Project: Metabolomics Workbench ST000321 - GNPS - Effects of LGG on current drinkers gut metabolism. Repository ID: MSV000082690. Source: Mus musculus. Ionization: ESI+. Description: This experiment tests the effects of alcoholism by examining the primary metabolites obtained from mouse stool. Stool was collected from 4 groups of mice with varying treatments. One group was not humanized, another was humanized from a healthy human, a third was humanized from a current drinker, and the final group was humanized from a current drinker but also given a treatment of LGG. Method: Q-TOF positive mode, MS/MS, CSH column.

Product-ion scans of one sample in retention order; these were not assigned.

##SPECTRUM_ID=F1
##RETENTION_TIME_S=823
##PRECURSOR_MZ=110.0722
- (40.925 : 9)
- (42.031 : 29)
- (42.050 : 13)
- (48.896 : 12)
- (65.039 : 86)
- (74.075 : 10)
- (94.067 : 100)

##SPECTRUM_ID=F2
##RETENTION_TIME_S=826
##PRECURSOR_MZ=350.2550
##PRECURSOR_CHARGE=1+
- (43.950 : 4)
- (72.080 : 14)
- (84.900 : 3)
- (87.073 : 17)
- (89.062 : 9)
- (115.094 : 100)
- (115.150 : 10)
- (117.071 : 43)
- (143.083 : 30)
- (143.166 : 4)
- (171.118 : 5)
- (172.060 : 3)
- (197.895 : 4)
- (268.917 : 6)
- (272.135 : 4)
- (297.047 : 4)
- (297.349 : 4)

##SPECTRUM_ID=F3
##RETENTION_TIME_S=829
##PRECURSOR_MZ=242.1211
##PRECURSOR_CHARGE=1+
- (48.053 : 4)
- (57.073 : 3)
- (68.052 : 8)
- (68.067 : 2)
- (87.036 : 3)
- (106.067 : 100)
- (106.120 : 10)
- (133.961 : 2)
- (170.055 : 4)
- (174.071 : 3)
- (174.986 : 10)
- (177.062 : 3)
- (178.072 : 6)
- (178.141 : 4)
- (206.909 : 3)
- (213.831 : 3)
- (214.083 : 11)
- (242.119 : 24)

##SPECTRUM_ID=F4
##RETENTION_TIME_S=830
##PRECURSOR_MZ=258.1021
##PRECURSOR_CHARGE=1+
- (55.053 : 15)
- (55.068 : 8)
- (59.986 : 6)
- (65.041 : 20)
- (71.044 : 6)
- (93.063 : 42)
- (99.132 : 6)
- (106.064 : 100)
- (106.092 : 32)
- (120.072 : 24)
- (157.069 : 7)
- (168.044 : 20)
- (185.140 : 20)
- (186.058 : 39)
- (216.083 : 38)
- (216.131 : 14)
- (240.073 : 6)

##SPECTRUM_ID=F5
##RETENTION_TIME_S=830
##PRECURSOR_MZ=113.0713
- (45.033 : 10)
- (50.986 : 11)
- (69.046 : 100)
- (69.072 : 14)

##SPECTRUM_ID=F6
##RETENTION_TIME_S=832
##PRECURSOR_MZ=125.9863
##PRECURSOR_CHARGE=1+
- (40.970 : 100)
- (40.993 : 22)
- (68.013 : 7)
- (69.046 : 31)
- (84.964 : 10)

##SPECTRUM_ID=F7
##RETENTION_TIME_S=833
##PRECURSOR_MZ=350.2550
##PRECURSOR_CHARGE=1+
- (56.047 : 8)
- (59.033 : 29)
- (75.005 : 82)
- (75.051 : 12)
- (75.067 : 8)
- (87.064 : 100)
- (89.980 : 7)
- (114.105 : 8)
- (115.063 : 47)
- (115.091 : 45)
- (115.126 : 11)
- (123.015 : 8)
- (132.167 : 7)
- (137.970 : 7)
- (177.918 : 8)
- (223.085 : 13)
- (265.089 : 7)
- (268.108 : 8)
- (281.995 : 23)
- (291.715 : 8)
- (319.657 : 7)

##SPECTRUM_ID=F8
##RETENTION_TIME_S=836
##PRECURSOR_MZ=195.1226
- (42.033 : 41)
- (45.036 : 19)
- (58.067 : 10)
- (60.955 : 11)
- (70.061 : 23)
- (70.078 : 17)
- (75.038 : 10)
- (87.009 : 9)
- (88.935 : 10)
- (90.915 : 26)
- (112.046 : 13)
- (116.967 : 100)
- (145.962 : 9)
- (153.120 : 12)

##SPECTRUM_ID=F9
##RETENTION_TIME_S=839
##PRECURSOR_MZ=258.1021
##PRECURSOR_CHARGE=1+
- (42.955 : 5)
- (43.027 : 5)
- (47.965 : 5)
- (57.940 : 5)
- (73.065 : 7)
- (80.053 : 15)
- (93.062 : 31)
- (106.066 : 100)
- (108.051 : 5)
- (112.088 : 6)
- (132.977 : 10)
- (143.145 : 5)
- (146.943 : 5)
- (186.061 : 10)
- (199.775 : 5)
- (201.809 : 4)
- (220.058 : 8)
- (240.082 : 27)
- (258.105 : 51)
